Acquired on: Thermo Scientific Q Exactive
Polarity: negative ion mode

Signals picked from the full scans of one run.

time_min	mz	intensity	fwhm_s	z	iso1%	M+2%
11.66	215.033	7.7e4	14	-	-	-
11.66	392.138	7.1e4	18	-	-	-
11.66	93.039	7.1e4	8	-	-	-
11.66	461.149	6.4e4	22	-	-	-
11.66	144.111	5.4e4	11	-	-	-
11.66	164.035	5.0e4	38	-	-	-
11.68	377.139	2.8e5	29	-	-	-
11.68	239.077	2.7e5	22	1	10	-
11.68	110.045	2.7e5	8	-	-	-
11.68	453.163	2.5e5	24	-	-	-
11.68	186.077	2.4e5	18	-	-	-
11.68	373.126	2.2e5	26	-	-	-
11.68	317.118	1.8e5	26	-	-	-
11.68	365.140	1.8e5	19	-	-	-
11.68	130.135	1.5e5	6	-	-	-
11.68	86.051	1.5e5	19	-	-	-
11.68	151.059	1.3e5	21	-	-	-
11.68	367.154	1.2e5	22	-	-	-
11.68	372.161	9.0e4	7	-	-	-
11.68	143.035	8.3e4	15	-	-	-
11.68	619.244	8.2e4	8	-	-	-
11.68	513.184	7.8e4	10	-	-	-
11.68	269.213	7.3e4	7	-	-	-
11.68	99.009	6.8e4	47	-	-	-
11.68	247.077	5.9e4	6	-	-	-
11.68	266.076	5.9e4	11	-	-	-
11.68	543.192	5.7e4	10	-	-	-
11.68	469.137	5.5e4	10	-	-	-
11.70	393.142	3.9e5	31	-	-	-
11.70	564.234	3.5e5	29	-	-	-
11.70	123.005	2.8e5	25	-	-	-
11.70	145.030	2.5e5	21	-	-	-
11.70	379.383	2.5e5	7	-	-	-
11.70	370.931	2.4e5	21	-	-	-
11.70	205.051	2.2e5	32	-	-	-
11.70	105.003	2.2e5	11	-	-	-
11.70	89.015	1.9e5	18	-	-	-
11.70	161.046	1.7e5	21	-	-	-
11.70	113.024	1.7e5	26	-	-	-
11.70	148.997	1.7e5	24	-	-	-
11.70	77.015	1.7e5	11	-	-	-
11.70	183.993	1.6e5	24	-	-	-
11.70	71.014	1.3e5	34	-	-	-
11.70	311.169	1.3e5	28	-	-	-
11.70	563.231	1.2e5	24	-	-	-
11.70	249.069	9.2e4	31	-	-	-
11.70	116.026	8.2e4	10	-	-	-
11.70	265.148	7.4e4	28	-	-	-
11.70	326.097	7.2e4	11	-	-	-
11.70	165.059	6.9e4	10	-	-	-
11.70	89.016	6.9e4	19	-	-	-
11.70	377.915	6.1e4	29	-	-	-
11.70	283.053	6.0e4	24	-	-	-
11.70	308.129	5.8e4	17	-	-	-
11.70	154.002	5.6e4	17	-	-	-
11.70	155.108	5.0e4	74	-	-	-
11.70	124.040	5.0e4	25	-	-	-
11.73	564.225	3.7e5	28	-	-	-
11.73	120.057	2.9e5	21	-	-	-
11.73	88.040	2.0e5	42	-	-	-
11.73	91.059	1.7e5	21	-	-	-
11.73	76.028	1.7e5	17	-	-	-
11.73	158.034	1.7e5	41	-	-	-
11.73	227.087	1.6e5	169	-	-	-
11.73	152.056	1.2e5	13	-	-	-
11.73	210.076	8.4e4	22	-	-	-
11.73	331.114	8.3e4	21	-	-	-
11.73	185.112	6.8e4	11	-	-	-
11.73	378.384	6.4e4	18	-	-	-
11.73	244.216	6.2e4	15	-	-	-
11.73	452.160	6.2e4	7	-	-	-
11.73	261.092	6.1e4	15	-	-	-
11.73	92.045	6.0e4	11	-	-	-
11.73	117.078	4.8e4	11	-	-	-
11.75	156.027	3.8e5	32	-	-	-
11.75	166.996	1.8e5	18	-	-	-
11.75	376.143	1.0e5	24	-	-	-
11.75	136.001	5.2e4	25	-	-	-
11.75	269.086	4.6e4	18	-	-	-
11.75	89.991	4.2e4	24	-	-	-
11.77	378.909	2.5e5	15	-	-	-
11.77	219.010	1.1e5	15	-	-	-
11.77	567.234	1.0e5	29	-	-	-
11.77	147.048	4.4e4	21	-	-	-
11.77	328.104	3.8e4	14	-	-	-
11.80	114.056	1.1e5	20	-	-	-
11.80	331.097	6.2e4	11	-	-	-
11.80	322.145	5.7e4	11	-	-	-
11.80	316.121	5.2e4	24	-	-	-
11.80	196.062	4.9e4	18	-	-	-
11.80	379.064	3.8e4	11	-	-	-
11.82	262.123	1.3e5	10	-	-	-
11.82	152.047	4.5e4	30	-	-	-
11.84	143.108	3.8e5	319	-	-	-
11.84	289.050	2.4e5	38	-	-	-
11.84	172.142	4.1e4	49	-	-	-
11.84	158.061	3.7e4	81	-	-	-
11.87	184.997	3.6e5	11	-	-	-
11.87	186.104	6.5e4	67	-	-	-
11.87	243.082	4.3e4	35	-	-	-
